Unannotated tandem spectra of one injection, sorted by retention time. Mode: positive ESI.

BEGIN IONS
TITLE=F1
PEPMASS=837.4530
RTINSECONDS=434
837.451 13
835.496 33
835.195 10
834.485 63
833.474 100
832.477 16
746.434 10
734.420 8
502.166 8
433.723 8
431.705 10
374.171 14
373.172 11
361.251 9
END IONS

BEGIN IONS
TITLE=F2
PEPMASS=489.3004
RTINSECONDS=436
489.294 100
473.232 5
454.319 20
453.318 56
448.229 5
431.214 5
428.771 6
409.805 5
380.136 5
378.175 5
229.099 7
199.115 5
197.098 5
196.118 6
END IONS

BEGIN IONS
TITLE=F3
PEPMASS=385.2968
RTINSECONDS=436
385.291 100
368.309 4
334.315 3
317.877 4
294.133 4
287.032 5
235.060 3
196.118 4
181.989 3
159.080 5
END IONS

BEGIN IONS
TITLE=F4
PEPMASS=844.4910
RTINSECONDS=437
844.480 100
842.517 51
758.488 15
757.453 24
747.420 11
747.356 8
746.425 12
729.393 12
724.335 9
715.392 9
694.005 9
661.386 12
647.353 24
468.178 10
END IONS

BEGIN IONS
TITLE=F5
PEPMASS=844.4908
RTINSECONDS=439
844.483 100
842.522 28
842.459 7
833.229 7
758.477 17
757.473 14
746.433 8
662.396 7
661.376 10
648.373 6
647.356 8
646.351 7
552.264 9
117.836 7
END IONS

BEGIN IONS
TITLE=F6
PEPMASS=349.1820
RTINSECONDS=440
349.178 100
347.181 9
321.033 7
309.933 8
306.885 7
291.215 6
288.213 7
272.317 6
271.324 6
240.211 10
235.130 7
180.178 8
178.999 7
95.092 6
END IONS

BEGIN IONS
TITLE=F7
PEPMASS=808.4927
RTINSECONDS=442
808.483 100
806.468 98
707.405 5
689.395 5
622.348 5
543.318 14
445.253 9
444.250 40
359.195 11
331.201 20
331.167 9
262.142 8
228.102 5
218.119 4
END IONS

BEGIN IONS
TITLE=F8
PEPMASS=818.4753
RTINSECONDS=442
818.467 100
816.472 12
815.498 7
814.478 12
720.388 9
701.389 8
634.344 9
570.761 7
547.374 12
471.239 9
451.282 13
392.297 8
228.106 9
100.113 8
END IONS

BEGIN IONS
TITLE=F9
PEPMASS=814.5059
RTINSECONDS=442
814.494 47
812.503 70
811.502 91
810.498 100
696.440 48
635.355 41
543.321 39
458.294 41
444.256 53
333.206 43
290.174 41
262.145 53
189.141 37
143.112 38
END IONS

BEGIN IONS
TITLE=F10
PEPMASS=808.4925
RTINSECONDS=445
808.485 100
806.466 75
544.321 6
543.310 15
445.254 6
444.251 37
379.255 4
359.201 4
331.202 23
331.164 9
263.147 5
262.144 9
246.110 4
228.102 5
END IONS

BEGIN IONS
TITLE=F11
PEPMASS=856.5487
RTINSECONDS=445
856.540 100
773.495 7
772.494 28
771.485 72
748.438 7
747.436 14
746.437 23
663.381 7
662.383 21
661.378 70
583.369 6
562.298 6
452.276 6
447.262 6
END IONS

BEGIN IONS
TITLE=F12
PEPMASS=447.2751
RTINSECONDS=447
447.271 100
436.750 7
424.223 9
420.263 7
404.973 8
392.187 7
391.690 7
389.696 7
379.209 8
370.202 7
349.184 7
207.137 7
177.130 7
153.095 8
END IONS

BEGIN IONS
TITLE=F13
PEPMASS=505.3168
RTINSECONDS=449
505.315 100
503.344 12
503.293 7
482.740 8
469.551 6
463.130 6
458.805 6
442.166 6
419.325 6
415.136 7
397.228 6
394.303 9
292.902 6
278.957 6
END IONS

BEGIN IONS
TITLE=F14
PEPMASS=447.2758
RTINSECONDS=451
447.271 100
426.878 3
424.721 3
424.226 4
422.228 3
391.682 4
347.200 3
267.238 3
266.183 4
219.192 4
154.057 4
134.090 4
128.963 4
122.076 4
END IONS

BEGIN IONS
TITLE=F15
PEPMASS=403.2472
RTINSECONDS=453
403.245 100
401.262 9
364.215 10
345.692 11
331.201 8
331.161 8
327.902 11
315.957 8
255.024 8
246.118 7
223.117 11
140.048 8
122.072 10
END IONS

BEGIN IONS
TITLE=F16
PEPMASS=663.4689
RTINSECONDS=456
663.466 100
661.396 12
603.881 9
576.128 9
496.281 11
429.226 9
362.939 10
356.113 11
326.041 11
311.153 9
288.917 11
230.064 10
226.950 11
171.129 11
END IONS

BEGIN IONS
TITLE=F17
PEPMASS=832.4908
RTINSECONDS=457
832.481 100
830.467 91
733.408 2
731.390 2
715.400 2
713.384 2
649.373 2
648.358 4
646.346 4
561.388 2
470.225 4
END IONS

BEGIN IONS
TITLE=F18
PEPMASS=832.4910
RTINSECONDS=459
832.482 100
830.465 50
733.419 4
731.393 3
715.405 3
713.388 2
709.358 5
708.355 6
692.358 3
648.361 4
646.342 3
561.391 3
452.214 7
290.174 2
END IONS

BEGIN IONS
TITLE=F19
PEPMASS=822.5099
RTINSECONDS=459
822.500 100
543.310 19
444.253 29
425.212 40
332.207 13
331.200 58
331.166 31
262.144 21
247.121 11
246.111 21
231.176 12
228.102 16
217.151 12
142.093 12
END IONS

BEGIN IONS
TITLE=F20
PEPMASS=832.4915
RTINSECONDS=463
832.483 100
830.470 17
829.513 4
828.509 3
735.422 1
733.407 3
716.413 2
715.404 2
708.353 3
650.372 1
649.362 1
648.362 1
584.327 1
452.212 2
END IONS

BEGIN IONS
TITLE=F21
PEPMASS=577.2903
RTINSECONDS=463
577.286 51
575.411 88
575.283 100
574.114 9
539.305 10
405.285 10
404.276 22
372.255 9
248.091 15
220.097 12
167.069 13
166.086 30
153.054 13
138.090 11
END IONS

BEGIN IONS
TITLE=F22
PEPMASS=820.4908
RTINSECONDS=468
820.479 100
818.471 30
816.451 9
743.911 10
738.590 8
731.338 9
633.868 8
455.209 9
345.177 9
331.198 13
293.205 10
226.953 15
219.124 8
166.972 9
END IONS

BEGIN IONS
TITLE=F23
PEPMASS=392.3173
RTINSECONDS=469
390.274 37
390.259 30
381.235 27
374.305 100
290.211 30
251.173 38
250.176 30
249.202 31
238.178 41
236.165 34
222.174 38
221.175 98
220.166 51
178.119 39
END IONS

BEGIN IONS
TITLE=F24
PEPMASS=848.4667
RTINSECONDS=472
846.496 74
845.491 94
844.478 100
765.547 32
749.390 34
724.346 28
724.308 35
723.368 34
722.372 26
550.274 25
508.845 25
351.131 26
290.180 29
231.176 27
END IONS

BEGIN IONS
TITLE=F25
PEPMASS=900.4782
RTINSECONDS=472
834.492 13
833.488 36
832.483 100
829.516 7
811.449 8
719.347 8
715.395 10
697.969 8
560.310 8
529.309 7
403.257 10
331.204 10
250.171 7
196.135 8
END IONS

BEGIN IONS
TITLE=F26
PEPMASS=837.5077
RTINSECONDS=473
835.493 23
834.491 68
833.487 100
832.479 4
709.365 2
END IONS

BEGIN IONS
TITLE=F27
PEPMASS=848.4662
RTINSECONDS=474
848.456 100
846.499 13
845.492 11
844.487 11
808.010 5
749.375 7
745.851 6
731.390 5
719.759 5
706.366 4
664.309 7
354.908 5
290.174 5
158.965 4
END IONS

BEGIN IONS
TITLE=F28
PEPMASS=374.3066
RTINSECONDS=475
374.304 100
371.383 2
343.247 2
341.159 2
336.182 2
312.873 2
304.901 2
298.306 2
279.709 2
262.145 2
236.944 2
224.934 2
218.162 2
160.043 2
END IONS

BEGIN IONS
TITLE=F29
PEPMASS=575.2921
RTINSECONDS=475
575.287 100
539.310 16
427.263 8
405.276 8
404.284 13
279.128 7
248.092 28
166.086 25
153.057 12
138.091 21
136.050 8
135.045 9
134.059 11
67.079 7
END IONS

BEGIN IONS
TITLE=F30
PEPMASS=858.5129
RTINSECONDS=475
858.500 100
789.540 8
778.711 10
774.939 8
774.545 9
774.474 11
739.246 8
738.390 9
730.357 10
624.295 8
491.906 10
466.224 9
331.194 8
243.940 10
END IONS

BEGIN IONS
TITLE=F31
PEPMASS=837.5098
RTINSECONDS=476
837.520 4
835.491 50
834.493 100
833.487 94
735.415 4
734.424 5
719.424 4
708.371 5
650.378 4
649.370 6
508.240 4
453.220 4
352.163 5
226.949 5
END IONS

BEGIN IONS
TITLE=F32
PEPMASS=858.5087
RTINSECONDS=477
858.500 100
746.478 7
731.448 7
674.331 7
660.355 8
508.851 7
466.525 8
413.048 7
378.676 7
374.308 8
348.299 7
320.987 8
258.904 6
158.890 7
END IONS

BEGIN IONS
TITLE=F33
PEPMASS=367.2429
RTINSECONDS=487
367.238 100
365.324 4
365.140 4
345.233 8
344.225 4
334.246 4
325.214 26
292.262 5
281.148 4
220.925 4
195.133 3
172.114 4
156.139 4
123.063 4
END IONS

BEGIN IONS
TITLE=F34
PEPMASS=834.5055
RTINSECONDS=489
834.497 100
832.480 87
831.477 3
830.528 4
830.465 2
735.434 2
734.410 3
717.417 3
715.409 4
708.354 3
651.382 2
648.354 3
592.276 2
452.214 3
END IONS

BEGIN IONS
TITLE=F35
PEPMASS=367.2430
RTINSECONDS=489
367.238 100
365.238 12
344.272 9
327.235 11
326.213 5
325.213 5
286.307 8
268.949 8
234.898 7
160.078 6
156.138 8
123.123 7
END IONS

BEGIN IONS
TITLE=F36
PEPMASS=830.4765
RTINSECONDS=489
830.467 99
736.426 48
735.421 71
734.413 47
733.415 98
717.406 44
715.402 87
708.352 100
704.380 45
650.383 65
648.355 92
553.275 44
552.270 43
452.220 55
END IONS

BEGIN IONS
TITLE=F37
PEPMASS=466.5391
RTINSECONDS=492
466.534 100
464.307 5
378.993 4
370.218 4
305.902 4
243.943 4
242.304 3
227.127 3
220.166 4
218.918 3
191.924 4
186.996 4
169.194 4
150.064 3
END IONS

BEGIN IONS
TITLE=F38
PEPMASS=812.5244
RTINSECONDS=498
812.516 100
543.326 18
445.253 12
444.251 71
359.197 46
332.202 22
331.201 64
331.163 44
262.146 29
246.111 25
228.102 14
224.204 16
218.118 16
217.155 13
END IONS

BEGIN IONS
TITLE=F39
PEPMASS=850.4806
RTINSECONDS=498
850.471 100
848.487 22
847.500 50
846.493 32
747.427 8
724.329 8
695.763 7
664.376 10
622.824 7
580.810 8
412.288 8
324.268 7
288.288 8
217.079 7
END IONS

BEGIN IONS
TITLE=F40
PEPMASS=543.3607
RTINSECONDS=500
543.358 100
541.847 12
524.407 10
524.353 10
474.724 11
447.767 12
432.684 10
431.257 11
408.856 12
403.245 10
263.235 10
226.957 11
168.081 11
157.121 12
END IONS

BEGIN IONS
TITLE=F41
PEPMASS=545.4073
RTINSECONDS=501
545.404 100
543.355 48
542.422 3
507.495 3
498.532 3
476.751 3
442.313 3
439.225 3
361.156 3
352.202 3
326.253 3
226.947 3
217.120 3
158.962 3
END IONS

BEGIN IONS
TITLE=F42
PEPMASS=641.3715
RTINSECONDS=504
641.366 100
639.375 5
509.146 5
466.868 6
466.322 6
414.210 5
387.170 5
359.260 6
357.233 6
306.178 6
280.882 6
220.932 6
149.061 6
131.083 6
END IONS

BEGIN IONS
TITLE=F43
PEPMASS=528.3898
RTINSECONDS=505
528.386 100
526.803 13
453.288 14
441.246 14
387.213 13
306.247 16
294.198 15
293.734 13
269.962 13
259.910 13
166.092 16
144.073 15
129.095 14
119.084 13
END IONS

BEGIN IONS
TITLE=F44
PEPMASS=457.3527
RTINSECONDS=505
457.350 100
455.310 5
423.759 3
391.277 3
378.334 3
377.329 4
376.319 16
351.202 3
343.110 2
225.128 3
214.990 3
203.052 3
134.995 3
100.985 3
END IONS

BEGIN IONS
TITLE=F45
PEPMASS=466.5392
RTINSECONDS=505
466.535 100
464.454 5
463.280 7
427.207 5
413.736 7
389.853 7
334.945 5
318.133 6
315.837 5
296.172 5
204.094 5
END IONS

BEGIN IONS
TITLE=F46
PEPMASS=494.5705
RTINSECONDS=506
494.566 100
479.392 10
468.327 11
439.012 10
429.155 8
394.318 9
357.903 9
296.151 8
288.921 13
270.316 7
242.292 9
226.956 18
158.962 7
END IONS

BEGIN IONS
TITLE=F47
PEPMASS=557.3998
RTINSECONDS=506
557.394 100
555.375 6
555.278 7
527.399 5
526.547 6
526.370 6
525.364 23
525.275 6
495.352 12
384.273 6
232.106 6
220.090 6
216.923 6
206.121 6
END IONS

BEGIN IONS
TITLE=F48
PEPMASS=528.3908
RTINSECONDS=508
528.383 100
525.369 22
513.782 24
512.430 24
508.431 27
460.875 22
449.284 26
400.348 27
400.304 27
364.815 23
309.887 23
267.232 22
257.097 23
197.014 29
END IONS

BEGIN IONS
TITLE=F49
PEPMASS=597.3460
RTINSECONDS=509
597.338 100
577.113 5
525.242 5
520.005 6
485.219 5
475.303 11
375.298 5
340.197 5
308.876 4
293.172 5
272.148 5
226.953 10
158.967 4
90.978 5
END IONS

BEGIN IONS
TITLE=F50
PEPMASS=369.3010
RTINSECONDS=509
369.296 100
367.165 6
347.189 6
346.240 9
345.241 27
334.705 6
329.234 11
328.234 35
327.230 74
312.359 6
265.034 6
212.174 6
145.095 6
135.048 6
END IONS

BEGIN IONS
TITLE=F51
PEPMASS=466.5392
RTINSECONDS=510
466.533 100
464.330 11
459.864 7
346.274 11
338.166 9
328.223 8
296.319 10
239.909 7
210.115 9
158.965 8
END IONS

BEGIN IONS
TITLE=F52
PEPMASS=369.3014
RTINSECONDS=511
369.299 100
349.250 1
346.243 2
345.240 6
329.237 1
328.231 8
327.231 20
327.171 1
271.088 1
255.911 1
251.136 1
237.765 1
231.128 1
142.917 1
END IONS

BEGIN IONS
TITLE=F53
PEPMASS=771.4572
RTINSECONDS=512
771.447 100
708.536 5
685.720 5
566.892 7
499.907 7
467.315 5
334.232 5
315.094 5
294.936 5
255.205 5
226.954 10
176.069 5
159.128 5
158.965 5
END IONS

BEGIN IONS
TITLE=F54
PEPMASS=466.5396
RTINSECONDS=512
466.534 100
463.689 6
428.410 6
378.865 6
321.204 7
307.872 8
273.943 7
268.268 6
242.288 10
195.063 6
158.962 7
145.064 6
131.081 6
127.074 7
END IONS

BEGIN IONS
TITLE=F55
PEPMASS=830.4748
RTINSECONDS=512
830.472 100
828.473 43
807.497 46
689.880 48
523.589 83
522.591 65
498.887 40
424.107 46
411.985 40
369.253 43
233.057 39
231.192 49
226.951 50
107.965 42
END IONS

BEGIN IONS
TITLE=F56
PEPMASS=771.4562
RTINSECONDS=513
771.451 100
769.493 12
748.877 9
496.277 9
467.544 10
467.346 8
466.537 18
466.482 9
430.915 20
328.111 9
243.943 9
226.952 13
173.098 10
158.961 12
END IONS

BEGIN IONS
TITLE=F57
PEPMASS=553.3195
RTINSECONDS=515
553.314 100
551.384 23
551.322 8
525.367 7
516.009 7
441.218 8
363.933 8
355.106 8
320.124 8
263.138 9
249.143 7
226.948 12
216.926 8
187.047 8
END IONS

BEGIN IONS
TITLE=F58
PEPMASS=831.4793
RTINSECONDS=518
772.044 74
761.457 69
735.425 83
713.371 63
685.407 65
629.448 66
595.299 60
526.794 78
479.262 71
362.925 60
313.151 63
288.914 91
226.955 66
178.869 100
END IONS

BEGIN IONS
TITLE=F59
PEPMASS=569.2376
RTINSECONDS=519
569.230 100
567.386 9
567.291 7
566.353 13
517.316 9
481.394 7
311.157 8
282.284 7
270.312 8
226.951 7
171.989 8
160.086 8
158.965 10
143.074 8
END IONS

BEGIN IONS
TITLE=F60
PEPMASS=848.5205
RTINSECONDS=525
848.511 100
846.635 12
795.185 10
772.379 10
749.445 19
732.446 23
646.837 9
452.212 10
430.903 11
366.900 11
362.929 9
283.268 9
270.953 9
226.956 10
END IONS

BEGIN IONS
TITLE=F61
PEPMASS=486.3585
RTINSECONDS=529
486.354 100
484.337 9
483.522 10
483.315 16
452.774 9
421.221 11
375.302 13
343.231 10
295.264 9
290.916 9
286.954 9
281.034 12
280.887 9
216.919 9
END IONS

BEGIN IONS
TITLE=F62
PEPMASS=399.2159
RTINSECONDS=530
399.211 100
397.344 27
397.240 7
396.447 8
336.294 8
285.887 7
271.153 6
213.882 7
203.069 8
150.127 8
131.082 13
116.062 9
114.052 7
111.120 7
END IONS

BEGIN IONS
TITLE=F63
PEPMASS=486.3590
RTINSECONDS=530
486.353 100
483.545 7
483.317 9
420.311 6
409.221 7
394.867 7
383.220 6
369.857 9
357.294 10
356.296 7
344.871 11
288.105 7
209.221 7
153.053 7
END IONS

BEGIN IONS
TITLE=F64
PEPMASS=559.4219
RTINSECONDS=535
559.419 100
557.402 11
557.329 8
556.432 7
540.278 9
518.355 9
485.334 8
438.688 7
424.014 7
303.076 9
296.172 8
263.139 10
254.929 8
161.135 9
END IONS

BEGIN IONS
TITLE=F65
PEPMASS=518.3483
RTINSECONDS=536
518.342 74
516.399 81
515.393 100
515.352 49
513.679 24
511.435 26
396.222 16
378.302 35
283.263 20
227.079 20
226.958 35
187.148 19
182.121 17
143.167 17
END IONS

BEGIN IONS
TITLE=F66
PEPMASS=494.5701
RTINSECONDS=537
494.565 100
492.543 5
430.914 4
419.322 2
415.247 2
368.255 2
334.202 2
289.933 2
288.923 5
270.315 3
233.123 2
230.922 2
226.950 4
221.185 2
END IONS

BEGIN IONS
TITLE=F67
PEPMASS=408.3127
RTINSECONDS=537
406.291 14
362.302 13
266.172 28
251.181 17
250.178 99
236.162 15
222.179 13
221.175 100
221.132 11
191.139 10
178.123 21
164.100 14
150.097 11
111.118 11
END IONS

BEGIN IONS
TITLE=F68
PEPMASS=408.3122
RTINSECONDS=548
363.305 15
266.169 41
264.196 15
251.175 14
250.179 95
248.166 24
236.161 31
222.179 19
221.175 100
220.165 13
206.146 26
194.117 18
178.119 19
122.060 15
END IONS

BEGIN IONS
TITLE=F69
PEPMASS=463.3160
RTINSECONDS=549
463.312 100
461.324 29
405.746 43
405.434 28
365.165 31
356.018 34
242.282 26
135.048 35
END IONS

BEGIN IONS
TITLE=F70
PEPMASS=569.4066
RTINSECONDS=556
569.405 100
567.393 14
524.316 7
512.371 6
488.948 7
431.927 8
430.911 21
373.257 6
362.926 11
294.935 7
288.920 9
284.294 8
226.950 27
216.920 6
END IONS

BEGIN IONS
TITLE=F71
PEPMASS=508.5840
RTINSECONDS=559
508.578 100
506.567 9
505.822 5
476.294 5
435.312 7
396.221 5
347.114 5
322.235 5
264.198 6
258.292 5
235.973 5
226.948 12
195.102 6
133.103 8
END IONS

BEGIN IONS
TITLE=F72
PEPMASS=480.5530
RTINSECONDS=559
480.547 100
471.035 10
462.324 9
461.251 10
443.288 10
441.129 15
437.295 9
344.387 10
294.188 10
275.186 9
261.883 10
258.276 17
254.281 12
245.116 10
END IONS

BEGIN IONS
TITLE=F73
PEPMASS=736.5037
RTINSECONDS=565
736.496 100
733.525 5
682.679 4
523.741 3
522.593 7
494.597 6
494.564 5
430.910 5
382.298 4
381.296 12
379.297 4
378.308 6
227.959 4
226.950 6
END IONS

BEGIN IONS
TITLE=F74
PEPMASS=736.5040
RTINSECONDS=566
736.497 100
728.398 5
700.849 5
474.364 4
466.541 6
398.249 5
309.183 5
277.142 4
251.180 5
243.896 4
226.949 4
179.127 5
123.943 4
109.103 5
END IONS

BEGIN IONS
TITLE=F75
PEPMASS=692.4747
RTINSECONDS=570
692.470 100
690.772 8
689.411 7
688.150 7
529.863 6
455.337 7
386.246 6
385.232 9
370.218 6
354.177 6
333.243 7
226.953 12
173.134 6
150.135 6
END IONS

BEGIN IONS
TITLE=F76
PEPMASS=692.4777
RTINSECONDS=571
692.470 100
689.629 2
689.392 3
645.422 2
623.410 3
616.497 2
480.548 3
424.896 2
421.750 2
419.284 2
386.230 2
385.335 3
385.234 6
226.952 5
END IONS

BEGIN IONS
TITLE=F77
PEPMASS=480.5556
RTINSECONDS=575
478.434 66
457.012 89
447.072 100
416.887 65
344.871 58
286.328 66
257.273 63
242.286 48
163.150 92
149.129 60
128.948 56
END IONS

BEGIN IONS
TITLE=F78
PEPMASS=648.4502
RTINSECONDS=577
648.444 100
646.395 3
581.333 3
512.872 3
511.233 2
442.863 3
378.904 3
358.980 2
322.979 2
310.205 2
306.900 3
242.929 2
226.952 3
158.965 3
END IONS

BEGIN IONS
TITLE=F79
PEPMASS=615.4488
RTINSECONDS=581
615.443 100
612.447 9
582.586 6
556.863 6
477.725 6
473.536 6
388.847 6
362.166 6
329.099 6
287.123 7
244.923 6
226.947 6
211.149 6
200.958 6
END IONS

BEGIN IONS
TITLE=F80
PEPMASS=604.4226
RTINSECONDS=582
604.417 100
591.585 7
539.029 7
537.436 5
531.528 6
432.274 7
337.248 6
285.151 9
282.174 7
249.115 6
197.987 9
181.109 6
158.962 6
115.076 5
END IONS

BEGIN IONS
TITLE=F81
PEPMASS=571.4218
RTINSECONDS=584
571.416 100
535.397 7
507.150 8
473.320 7
471.364 7
471.116 7
442.912 8
391.848 7
254.182 9
226.951 8
215.115 7
205.153 7
200.032 10
158.972 9
END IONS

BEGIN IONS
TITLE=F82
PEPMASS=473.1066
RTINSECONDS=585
473.102 82
471.353 27
471.243 10
471.193 8
471.106 100
395.160 8
286.027 12
268.835 8
184.892 8
174.112 8
173.117 10
172.115 33
171.118 8
116.054 23
END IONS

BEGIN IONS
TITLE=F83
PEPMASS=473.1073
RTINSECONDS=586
473.102 100
471.359 9
471.222 3
471.106 93
457.361 3
395.163 4
288.033 2
286.035 4
268.072 3
268.031 3
174.111 5
172.116 12
128.148 3
116.054 13
END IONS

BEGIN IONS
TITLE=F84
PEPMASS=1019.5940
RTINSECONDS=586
1019.589 100
1016.763 8
950.744 9
948.512 8
947.500 7
609.278 8
592.810 9
537.801 7
522.599 13
518.612 7
508.598 7
466.520 13
452.222 7
236.084 8
END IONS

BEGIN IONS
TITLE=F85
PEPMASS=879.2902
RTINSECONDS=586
523.596 12
522.596 8
475.100 13
474.109 13
473.106 84
472.106 29
471.106 100
285.191 5
268.972 6
268.041 6
266.933 5
191.147 5
172.116 25
158.965 5
END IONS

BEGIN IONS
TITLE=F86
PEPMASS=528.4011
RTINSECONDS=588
528.396 100
525.600 20
508.541 14
496.823 16
488.509 14
468.728 14
287.292 20
252.880 14
243.119 17
226.952 15
220.104 14
217.023 16
197.193 17
186.895 15
END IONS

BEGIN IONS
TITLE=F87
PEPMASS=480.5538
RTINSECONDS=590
480.550 100
478.398 2
478.325 2
466.403 2
464.737 2
404.200 3
367.301 2
361.239 2
344.949 2
339.888 2
296.325 2
226.956 4
223.128 3
214.138 2
END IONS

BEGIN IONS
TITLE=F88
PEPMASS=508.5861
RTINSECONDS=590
508.580 100
506.573 7
496.418 8
493.452 7
491.371 7
475.830 8
473.388 8
426.796 9
372.796 7
257.301 7
254.249 7
226.947 7
177.108 7
172.112 8
END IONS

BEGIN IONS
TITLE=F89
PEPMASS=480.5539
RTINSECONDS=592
480.549 100
478.524 3
478.333 5
450.436 3
385.241 3
357.680 4
352.807 3
321.228 3
302.992 3
260.925 3
245.100 3
236.132 3
226.946 3
125.134 3
END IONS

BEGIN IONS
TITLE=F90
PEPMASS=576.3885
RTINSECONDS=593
576.382 100
574.410 5
574.256 4
573.909 3
573.382 7
565.390 4
541.855 2
507.144 3
482.766 3
442.859 3
298.154 2
226.947 4
191.180 2
166.084 3
END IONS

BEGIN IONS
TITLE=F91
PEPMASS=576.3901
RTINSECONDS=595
576.384 100
574.662 4
574.411 6
573.903 8
573.483 4
573.417 11
572.420 3
467.371 3
380.299 3
342.200 4
298.168 3
226.949 12
216.896 3
159.050 3
END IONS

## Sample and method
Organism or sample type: Cyanobacteria
MS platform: maXis
Preparation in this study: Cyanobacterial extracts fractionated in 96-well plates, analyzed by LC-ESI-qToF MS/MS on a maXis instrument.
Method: LC-ESI-qToF MS/MS, maXis
Project: Cyanobacteria
